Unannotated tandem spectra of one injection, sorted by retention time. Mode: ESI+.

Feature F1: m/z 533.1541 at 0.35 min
(182.0333 19%)
(191.0375 32%)
(200.0432 29%)
(261.0287 10%)
(263.0600 32%)
(272.0655 40%)
(279.0372 8%)
(281.0692 20%)
(321.0501 14%)
(344.0845 15%)
(353.0913 43%)
(362.0964 100%)
(363.1003 6%)
(381.0700 5%)

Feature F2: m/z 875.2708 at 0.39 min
(272.0651 2%)
(353.0915 5%)
(362.0965 100%)
(363.0975 10%)
(533.1552 12%)
(533.6568 5%)

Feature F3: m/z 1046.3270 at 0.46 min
(163.0594 5%)
(325.1134 5%)
(343.1223 3%)
(353.0894 2%)
(362.0959 100%)
(363.0979 6%)
(365.1048 16%)
(366.1371 2%)
(533.1530 40%)
(533.6553 18%)
(534.1600 8%)
(534.6655 2%)

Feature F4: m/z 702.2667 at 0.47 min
(127.0375 4%)
(145.0485 15%)
(163.0591 42%)
(164.0621 2%)
(263.0609 2%)
(272.0648 10%)
(281.0688 8%)
(325.1123 16%)
(343.1224 5%)
(344.0822 4%)
(353.0911 16%)
(362.0958 100%)
(363.0990 6%)
(365.1047 13%)

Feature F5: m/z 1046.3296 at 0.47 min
(163.0597 4%)
(325.1136 4%)
(343.1257 2%)
(353.0969 2%)
(362.0958 100%)
(363.0989 9%)
(365.1040 16%)
(366.1104 2%)
(366.1435 2%)
(533.1531 33%)
(533.6550 13%)
(534.1566 8%)
(534.6556 3%)

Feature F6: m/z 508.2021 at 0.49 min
(103.0543 3%)
(104.0586 2%)
(120.0795 100%)
(121.0832 6%)
(127.0402 2%)
(131.0495 7%)
(149.0588 7%)
(158.9970 3%)
(166.0854 62%)
(166.1257 2%)
(167.0871 10%)
(177.0144 2%)
(279.0420 3%)
(365.1030 6%)

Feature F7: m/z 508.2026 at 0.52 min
(120.0795 100%)
(131.0490 4%)
(144.0624 3%)
(149.0604 3%)
(163.0620 9%)
(166.0850 90%)
(167.0871 8%)
(168.0638 4%)
(175.0196 3%)
(186.0918 4%)
(261.0286 4%)
(279.0342 5%)
(365.1055 13%)
(463.0021 3%)

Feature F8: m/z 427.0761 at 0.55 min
(140.9872 17%)
(143.0004 12%)
(158.9947 33%)
(170.9967 36%)
(189.0020 13%)
(194.9989 13%)
(201.0063 24%)
(219.0176 15%)
(237.0214 19%)
(261.0280 52%)
(262.0266 12%)
(279.0363 100%)
(280.0385 15%)
(362.1010 15%)

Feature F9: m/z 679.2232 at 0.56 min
(174.9726 2%)
(204.0833 2%)
(321.0532 3%)
(337.1056 11%)
(338.1116 3%)
(365.1057 100%)
(366.1081 20%)
(367.1108 3%)
(622.0272 2%)

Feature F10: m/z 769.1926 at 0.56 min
(261.0302 13%)
(273.0261 8%)
(279.0408 21%)
(280.0441 9%)
(321.0493 59%)
(367.0486 8%)
(393.0707 21%)
(427.0760 63%)
(428.0732 14%)
(441.0902 10%)
(483.1057 100%)
(484.1008 25%)
(603.1419 47%)
(604.1515 15%)

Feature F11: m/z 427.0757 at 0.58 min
(116.9826 12%)
(158.9931 17%)
(161.0116 15%)
(170.9963 21%)
(189.0073 20%)
(201.0085 23%)
(219.0140 20%)
(231.0113 7%)
(237.0264 11%)
(261.0267 100%)
(262.0317 11%)
(279.0390 91%)
(281.0687 8%)
(321.0497 12%)

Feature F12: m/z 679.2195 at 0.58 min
(337.1048 11%)
(365.1045 100%)
(366.1076 17%)

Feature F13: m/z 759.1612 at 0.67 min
(204.0859 9%)
(261.0269 35%)
(279.0396 41%)
(321.0457 54%)
(322.0505 13%)
(365.0989 12%)
(393.0625 12%)
(417.0485 24%)
(435.0593 33%)
(436.0604 17%)
(437.0623 17%)
(483.1049 100%)
(603.1404 55%)
(604.1578 19%)

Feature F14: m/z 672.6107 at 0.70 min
(182.0309 11%)
(191.0392 40%)
(200.0404 23%)
(263.0606 15%)
(272.0594 19%)
(279.0388 13%)
(281.0668 14%)
(353.0943 22%)
(362.0974 100%)
(363.0954 13%)
(365.1048 15%)
(381.0712 10%)
(394.0707 10%)
(498.4339 9%)

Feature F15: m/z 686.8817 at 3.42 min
(119.0799 80%)
(183.1466 100%)
(195.0743 55%)
(202.1231 31%)
(205.1190 27%)
(211.1409 45%)
(230.1135 81%)
(365.2029 51%)
(413.7342 24%)
(448.2267 26%)
(456.2744 32%)
(519.2607 35%)
(572.3295 58%)
(615.3663 26%)

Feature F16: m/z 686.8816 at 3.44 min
(119.0795 93%)
(183.1504 55%)
(195.0758 34%)
(211.1429 51%)
(230.1145 100%)
(252.1098 46%)
(282.1805 42%)
(365.1987 45%)
(365.7051 33%)
(379.1718 31%)
(413.7288 41%)
(448.2232 42%)
(572.3300 49%)
(615.3577 29%)

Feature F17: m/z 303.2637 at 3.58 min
(127.1110 32%)
(158.9900 8%)
(183.0203 7%)
(184.1702 100%)
(185.1734 31%)
(189.0526 6%)
(195.0153 7%)
(211.0630 7%)
(221.0982 7%)
(226.9003 6%)
(228.9087 7%)
(241.0835 7%)
(285.1674 9%)
(298.9258 8%)

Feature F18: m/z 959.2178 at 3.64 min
(129.0666 6%)
(183.1501 32%)
(189.1197 8%)
(211.1423 13%)
(211.1818 6%)
(286.1735 100%)
(287.1817 17%)
(539.4993 5%)
(672.3188 7%)
(719.9684 6%)
(729.3504 9%)
(769.0461 5%)
(836.9388 5%)
(918.9482 6%)

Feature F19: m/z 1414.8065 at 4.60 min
(183.1499 74%)
(185.1628 53%)
(211.1431 73%)
(213.1597 43%)
(226.1223 29%)
(310.2125 100%)
(354.1750 23%)
(395.2973 24%)
(423.2966 50%)
(453.2469 31%)
(552.3145 34%)
(1361.2659 21%)
(1361.7687 23%)
(1414.8046 51%)

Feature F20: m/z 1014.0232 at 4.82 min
(101.0694 34%)
(183.1492 55%)
(198.1238 28%)
(211.1422 47%)
(226.1184 100%)
(227.1782 29%)
(323.1693 45%)
(354.1800 27%)
(436.2520 33%)
(511.2893 42%)
(624.3679 27%)
(697.3575 27%)
(862.4780 34%)
(952.5239 27%)

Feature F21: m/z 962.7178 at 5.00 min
(101.0695 20%)
(129.1012 16%)
(171.1478 22%)
(183.1486 47%)
(198.1187 14%)
(199.1442 32%)
(211.1430 41%)
(226.1174 100%)
(309.1545 13%)
(323.1716 20%)
(327.1662 16%)
(339.2100 15%)
(436.2531 15%)
(598.3018 15%)

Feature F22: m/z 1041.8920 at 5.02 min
(169.1304 14%)
(183.1497 46%)
(211.1440 27%)
(217.1356 16%)
(226.1189 100%)
(268.1693 15%)
(323.1662 15%)
(324.1795 15%)
(325.1838 15%)
(327.1663 16%)
(367.2348 14%)
(453.2471 15%)
(470.2367 16%)
(624.3597 17%)

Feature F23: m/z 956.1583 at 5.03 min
(183.1476 48%)
(198.1258 23%)
(211.1414 33%)
(226.1175 100%)
(309.1558 17%)
(323.1716 29%)
(354.1822 29%)
(410.2390 19%)
(436.2492 20%)
(453.2462 28%)
(578.3019 18%)
(624.3710 18%)
(629.3234 23%)
(716.3537 26%)

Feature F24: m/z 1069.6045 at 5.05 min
(183.1472 29%)
(198.1244 26%)
(211.1447 35%)
(226.1175 100%)
(260.1042 26%)
(309.1576 22%)
(323.1701 26%)
(436.2527 40%)
(453.2450 22%)
(511.2865 28%)
(572.3290 29%)
(598.3054 29%)
(624.3726 27%)
(640.3749 25%)

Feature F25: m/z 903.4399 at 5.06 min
(169.1322 30%)
(183.1489 69%)
(198.1234 35%)
(211.1414 38%)
(226.1171 100%)
(226.1556 28%)
(227.1208 26%)
(245.1269 24%)
(323.1750 23%)
(325.1884 23%)
(354.1756 41%)
(355.1803 31%)
(624.3716 42%)
(697.3709 23%)

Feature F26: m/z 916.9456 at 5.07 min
(110.0696 22%)
(115.0850 18%)
(183.1477 67%)
(198.1224 25%)
(211.1434 50%)
(226.1175 100%)
(323.1719 30%)
(327.1651 18%)
(354.1781 25%)
(436.2546 29%)
(444.2379 17%)
(507.2225 21%)
(624.3694 26%)
(640.3754 25%)

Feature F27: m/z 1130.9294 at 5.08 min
(183.1482 48%)
(198.1234 26%)
(205.1188 20%)
(211.1446 36%)
(226.1171 100%)
(226.1534 20%)
(327.1646 21%)
(436.2590 41%)
(470.2426 30%)
(511.2889 27%)
(598.3059 23%)
(624.3729 28%)
(625.3705 20%)
(862.4800 24%)

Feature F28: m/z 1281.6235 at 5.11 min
(136.0748 24%)
(201.1258 24%)
(211.1425 49%)
(226.1181 100%)
(268.1625 24%)
(323.1712 31%)
(436.2540 42%)
(511.2921 25%)
(598.2916 25%)
(1059.6248 23%)
(1278.3375 29%)
(1278.7279 23%)
(1278.7932 45%)
(1279.7825 34%)

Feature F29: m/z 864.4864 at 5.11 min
(115.0851 29%)
(181.0966 26%)
(183.1488 98%)
(197.1277 29%)
(203.1201 32%)
(211.1428 48%)
(226.1184 100%)
(226.1549 29%)
(282.1808 28%)
(309.1524 36%)
(323.1734 27%)
(354.1765 25%)
(507.2248 44%)
(598.2999 31%)

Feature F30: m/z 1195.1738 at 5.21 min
(211.1433 75%)
(226.1165 100%)
(268.1279 59%)
(286.1372 67%)
(323.1729 40%)
(354.1776 31%)
(371.2279 51%)
(381.2131 51%)
(399.2249 44%)
(436.2572 48%)
(511.2802 42%)
(624.3645 34%)
(697.3673 34%)
(1059.6202 33%)

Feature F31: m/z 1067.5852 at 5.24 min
(169.1299 23%)
(183.1468 48%)
(203.1199 28%)
(211.1441 60%)
(217.1323 20%)
(226.1187 100%)
(325.1886 26%)
(327.1649 31%)
(426.2282 22%)
(436.2594 22%)
(453.2404 21%)
(624.3786 24%)
(697.3661 21%)
(862.4733 23%)

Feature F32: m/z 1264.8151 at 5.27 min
(155.1152 35%)
(183.1485 56%)
(197.1264 31%)
(203.1211 48%)
(211.1434 46%)
(226.1177 100%)
(310.2097 30%)
(323.1704 40%)
(327.1649 27%)
(422.2414 29%)
(436.2546 33%)
(452.2792 35%)
(598.2970 38%)
(697.3702 31%)

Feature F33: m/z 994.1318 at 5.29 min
(84.0437 17%)
(183.1487 35%)
(198.1216 20%)
(211.1463 26%)
(226.1181 100%)
(268.1260 26%)
(280.1664 17%)
(327.1606 17%)
(354.1736 31%)
(436.2517 29%)
(453.2524 20%)
(507.2266 24%)
(624.3672 20%)
(648.4506 17%)

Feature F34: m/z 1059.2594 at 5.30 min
(155.1172 23%)
(183.1490 29%)
(197.1264 12%)
(203.1214 26%)
(211.1424 16%)
(226.1170 100%)
(327.1635 18%)
(354.1768 23%)
(453.2544 12%)
(470.2506 15%)
(512.2871 12%)
(533.3151 12%)
(598.2974 13%)
(804.4164 12%)

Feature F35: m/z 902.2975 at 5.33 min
(155.1151 20%)
(159.0921 25%)
(169.1358 33%)
(183.1467 49%)
(197.1262 27%)
(203.1212 19%)
(211.1415 59%)
(226.1162 100%)
(323.1717 27%)
(354.1742 34%)
(436.2477 19%)
(453.2456 18%)
(507.2205 29%)
(624.3634 30%)

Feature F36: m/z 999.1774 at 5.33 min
(110.0682 15%)
(183.1505 21%)
(197.1258 13%)
(211.1411 26%)
(226.1193 100%)
(243.1454 14%)
(286.1377 14%)
(286.1824 12%)
(323.1683 17%)
(354.1720 23%)
(355.1803 13%)
(438.3066 13%)
(922.4818 13%)
(933.5285 13%)

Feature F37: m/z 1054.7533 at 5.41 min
(110.0680 19%)
(155.1170 26%)
(169.1328 20%)
(183.1479 40%)
(203.1202 26%)
(211.1417 46%)
(226.1177 100%)
(309.1495 26%)
(323.1721 28%)
(339.2035 24%)
(354.1828 33%)
(436.2497 29%)
(624.3708 29%)
(663.4217 19%)

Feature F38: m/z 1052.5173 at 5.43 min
(169.1332 29%)
(183.1493 73%)
(203.1206 25%)
(211.1417 60%)
(226.1189 100%)
(323.1696 28%)
(327.1644 24%)
(339.2004 34%)
(436.2547 46%)
(453.2466 28%)
(511.2877 27%)
(624.3723 38%)
(697.3669 25%)
(836.5223 26%)

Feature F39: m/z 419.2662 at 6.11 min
(211.0990 11%)
(229.1126 18%)
(230.1143 3%)
(247.1205 67%)
(248.1259 3%)
(265.1309 100%)
(266.1355 11%)
(283.1407 14%)
(288.1483 2%)
(401.2537 3%)

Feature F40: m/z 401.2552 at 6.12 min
(162.0788 3%)
(171.9976 3%)
(191.0584 3%)
(209.1912 3%)
(211.0995 15%)
(229.1095 22%)
(247.1191 56%)
(248.1220 5%)
(249.1549 7%)
(265.0565 4%)
(265.1310 100%)
(266.1324 12%)
(283.1467 9%)
(354.2424 3%)

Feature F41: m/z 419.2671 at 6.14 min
(149.0107 4%)
(151.0071 4%)
(151.9786 3%)
(211.0991 11%)
(212.9199 4%)
(215.0188 6%)
(229.1094 9%)
(247.1189 42%)
(248.1266 10%)
(265.1310 100%)
(266.1363 8%)
(283.1343 5%)
(296.0168 5%)
(396.9694 4%)

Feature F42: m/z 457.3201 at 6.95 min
(239.1313 13%)
(257.1417 25%)
(258.1466 3%)
(275.1533 100%)
(276.1553 13%)
(277.1855 5%)
(293.1625 49%)
(294.1652 5%)
(311.1745 7%)

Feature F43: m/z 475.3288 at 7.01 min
(239.1351 10%)
(252.0454 3%)
(257.1401 19%)
(258.1414 6%)
(259.0558 3%)
(275.1528 100%)
(275.3432 3%)
(276.1555 16%)
(278.1559 3%)
(293.1621 41%)
(294.1690 6%)
(308.7114 3%)
(311.1759 3%)
(457.3102 4%)

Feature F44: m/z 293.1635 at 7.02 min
(163.1258 2%)
(177.0180 2%)
(209.0467 2%)
(230.9785 3%)
(237.0790 3%)
(239.1289 25%)
(240.0903 2%)
(240.1347 4%)
(257.1405 22%)
(258.1537 3%)
(275.1515 100%)
(276.1560 18%)
(277.1505 3%)
(293.1644 35%)

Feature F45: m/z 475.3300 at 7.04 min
(143.9848 5%)
(227.1343 5%)
(239.1310 6%)
(257.1405 26%)
(258.1408 5%)
(265.0010 5%)
(275.1520 100%)
(276.1551 11%)
(293.1631 57%)
(293.2529 5%)
(294.1718 14%)
(311.1794 9%)
(313.1007 7%)
(458.3355 5%)

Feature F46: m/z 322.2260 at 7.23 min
(95.0832 6%)
(131.0014 16%)
(149.0102 31%)
(167.0224 40%)
(185.0342 7%)
(223.0494 17%)
(267.1671 14%)
(268.1669 8%)
(285.1711 49%)
(286.1774 11%)
(301.1693 9%)
(303.1827 100%)
(304.1869 14%)
(305.1856 6%)

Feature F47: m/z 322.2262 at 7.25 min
(95.0827 6%)
(130.9995 25%)
(149.0148 13%)
(150.0098 7%)
(167.0223 22%)
(173.1489 7%)
(185.0382 6%)
(223.0467 12%)
(267.1617 20%)
(282.1310 6%)
(285.1706 16%)
(285.2390 8%)
(303.1827 100%)
(304.1891 15%)

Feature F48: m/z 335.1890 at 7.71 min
(131.0007 9%)
(140.9845 10%)
(148.9966 7%)
(154.9987 9%)
(170.9906 8%)
(174.9947 11%)
(177.0203 7%)
(179.0299 8%)
(189.0061 12%)
(191.0357 9%)
(317.1781 90%)
(318.1785 14%)
(333.1478 7%)
(335.1905 100%)

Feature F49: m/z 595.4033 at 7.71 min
(301.1952 3%)
(317.1776 71%)
(318.1787 21%)
(319.1574 4%)
(319.2181 2%)
(335.1893 100%)
(336.1940 17%)
(337.1957 4%)
(353.1998 2%)
(354.2147 3%)

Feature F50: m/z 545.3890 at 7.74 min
(178.0066 2%)
(184.0701 3%)
(317.1785 70%)
(318.1832 18%)
(319.1754 2%)
(335.1886 100%)
(336.1929 13%)
(337.2094 5%)
(338.2059 2%)
(353.1999 6%)

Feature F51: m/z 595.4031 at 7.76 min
(183.0834 2%)
(283.1326 3%)
(317.1806 57%)
(317.2379 2%)
(318.1836 11%)
(320.1709 3%)
(335.1888 100%)
(336.1939 14%)
(337.2048 3%)
(347.1902 2%)

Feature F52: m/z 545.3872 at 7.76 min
(199.1770 3%)
(244.9542 2%)
(290.1676 2%)
(301.2025 3%)
(314.1105 2%)
(317.1790 62%)
(318.1866 11%)
(335.1894 100%)
(336.1946 12%)
(353.1940 9%)
(375.2018 3%)
(383.3116 3%)
(412.2843 2%)
(451.1840 4%)

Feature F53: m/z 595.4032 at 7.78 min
(228.0472 3%)
(231.0298 4%)
(313.2678 4%)
(317.1791 61%)
(317.2448 4%)
(318.1845 11%)
(319.1960 5%)
(320.1619 4%)
(323.1951 4%)
(335.1891 100%)
(336.1930 20%)
(337.1710 5%)
(353.1938 8%)
(417.2702 3%)

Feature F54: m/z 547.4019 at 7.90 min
(293.1805 26%)
(294.1808 4%)
(311.1890 100%)
(312.1933 13%)
(313.1927 4%)
(329.1985 94%)
(330.2019 14%)
(331.2016 5%)

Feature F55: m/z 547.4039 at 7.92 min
(125.1002 3%)
(147.0509 2%)
(206.0764 3%)
(281.1616 2%)
(293.1768 20%)
(294.1862 5%)
(311.1874 100%)
(312.1892 18%)
(313.1722 3%)
(329.1992 97%)
(330.2025 14%)
(331.2162 6%)
(528.4645 3%)
(545.3661 3%)

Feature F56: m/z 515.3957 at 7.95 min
(112.0273 30%)
(131.0017 15%)
(149.0120 21%)
(167.0208 24%)
(223.0482 78%)
(231.1404 36%)
(295.1960 25%)
(313.2034 21%)
(313.2713 14%)
(331.2173 100%)
(350.2592 67%)
(350.7560 42%)
(387.2427 50%)
(405.2533 28%)

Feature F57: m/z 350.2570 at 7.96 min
(72.0035 6%)
(96.0765 6%)
(149.0097 6%)
(167.0226 31%)
(197.0497 7%)
(223.0520 19%)
(239.2358 12%)
(240.2429 7%)
(295.1952 38%)
(296.1978 6%)
(313.2065 46%)
(313.2743 20%)
(314.2044 10%)
(331.2161 100%)

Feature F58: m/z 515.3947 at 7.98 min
(112.0257 23%)
(131.0000 20%)
(149.0106 17%)
(167.0210 24%)
(223.0479 80%)
(231.1450 46%)
(313.2040 43%)
(331.2148 100%)
(332.2173 20%)
(349.2248 27%)
(350.2581 38%)
(350.7582 29%)
(387.2440 42%)
(405.2536 38%)

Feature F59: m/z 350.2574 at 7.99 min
(130.9986 19%)
(149.0093 15%)
(150.0180 8%)
(167.0209 26%)
(170.9951 8%)
(185.0302 9%)
(215.1221 8%)
(295.1966 21%)
(309.1518 7%)
(311.1947 14%)
(313.2093 26%)
(313.2870 9%)
(331.2143 100%)
(332.2145 17%)

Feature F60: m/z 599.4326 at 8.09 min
(319.1935 22%)
(320.1942 3%)
(337.2043 100%)
(338.2088 17%)
(339.2109 4%)
(355.2151 21%)
(356.2201 3%)

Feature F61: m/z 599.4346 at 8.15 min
(319.1939 22%)
(320.1976 6%)
(321.2271 4%)
(337.2047 100%)
(338.2069 18%)
(355.2162 21%)
(356.2221 4%)
(360.2209 3%)

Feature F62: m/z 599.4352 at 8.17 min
(319.1944 25%)
(320.2008 3%)
(321.2253 3%)
(337.2036 100%)
(338.2082 27%)
(339.2423 2%)
(355.2146 22%)
(356.2186 5%)

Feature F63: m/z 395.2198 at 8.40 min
(116.9809 25%)
(143.0015 18%)
(148.9630 31%)
(149.0101 18%)
(153.0224 17%)
(170.9934 24%)
(173.0086 18%)
(174.9895 77%)
(177.0031 32%)
(181.0521 39%)
(185.0109 28%)
(189.0051 100%)
(191.0063 20%)
(203.0203 33%)

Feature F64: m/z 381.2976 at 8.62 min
(130.9998 29%)
(140.9861 21%)
(149.0085 25%)
(167.0347 23%)
(170.9959 49%)
(174.9889 61%)
(176.9883 29%)
(181.0517 43%)
(185.0115 75%)
(189.0054 100%)
(191.0016 39%)
(199.0249 34%)
(203.0204 52%)
(381.2951 43%)

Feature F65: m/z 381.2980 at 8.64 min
(131.0015 57%)
(140.9845 34%)
(153.0215 42%)
(157.0163 33%)
(161.0124 29%)
(170.9948 53%)
(171.0288 33%)
(172.9908 41%)
(174.9891 60%)
(181.0532 44%)
(185.0106 82%)
(189.0055 100%)
(199.0249 40%)
(203.0213 95%)

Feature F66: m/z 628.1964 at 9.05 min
(167.0528 15%)
(223.0640 48%)
(225.0407 25%)
(267.0020 13%)
(285.0139 33%)
(299.0614 58%)
(300.0661 15%)
(303.0226 14%)
(355.0696 100%)
(356.0711 30%)
(357.0683 19%)
(359.0292 34%)
(371.1015 18%)
(373.0785 20%)

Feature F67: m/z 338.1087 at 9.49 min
(88.0717 42%)
(95.0846 100%)
(121.1063 49%)
(125.0924 42%)
(149.0161 44%)
(165.1306 42%)
(172.0913 42%)
(200.8616 58%)
(205.0811 50%)
(218.8802 71%)
(222.0499 38%)
(236.8766 42%)
(298.0659 39%)
(300.8896 40%)

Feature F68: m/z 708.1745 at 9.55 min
(184.0736 37%)
(223.0618 27%)
(224.0614 29%)
(225.0603 21%)
(287.0092 20%)
(299.0571 19%)
(355.0634 22%)
(356.0734 20%)
(357.0695 40%)
(359.0258 22%)
(359.0666 30%)
(360.0301 25%)
(373.0981 27%)
(708.1730 100%)

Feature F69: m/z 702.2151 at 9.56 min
(167.0553 22%)
(184.0741 44%)
(223.0629 54%)
(225.0412 25%)
(285.0082 43%)
(299.0620 70%)
(300.0619 23%)
(303.0194 20%)
(355.0689 100%)
(356.0722 29%)
(357.0666 27%)
(359.0300 58%)
(371.1022 26%)
(429.0906 28%)

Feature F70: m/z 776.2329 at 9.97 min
(167.0543 18%)
(223.0621 31%)
(281.0498 13%)
(285.0109 27%)
(299.0607 56%)
(300.0609 14%)
(355.0699 100%)
(356.0702 31%)
(357.0678 18%)
(359.0295 47%)
(360.0305 22%)
(371.1035 28%)
(372.1064 12%)
(429.0889 23%)

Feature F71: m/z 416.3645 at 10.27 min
(135.0768 4%)
(137.0591 4%)
(150.0663 21%)
(151.0747 100%)
(152.0811 12%)
(159.0809 4%)
(163.0777 7%)
(164.0846 5%)
(165.0896 5%)
(177.0909 10%)
(189.0960 4%)
(191.1044 21%)
(192.1126 4%)
(416.3657 20%)

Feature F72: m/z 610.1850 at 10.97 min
(167.0562 23%)
(239.0959 67%)
(240.0965 15%)
(267.0025 16%)
(285.0081 42%)
(286.0099 19%)
(299.0607 75%)
(344.9735 16%)
(355.0708 100%)
(356.0694 26%)
(357.0693 18%)
(373.0831 15%)
(400.9856 21%)
(418.9933 23%)

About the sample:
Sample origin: Homo sapiens
Mass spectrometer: maXis
This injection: method: positive ESI, C18 RP-UPLC, maXis Impact, 10 uL injection; material: breast milk; clinical group: healthy; extract: methanol-water (4:1)
Keywords: breast milk, GNPS, SEED CMI
MassIVE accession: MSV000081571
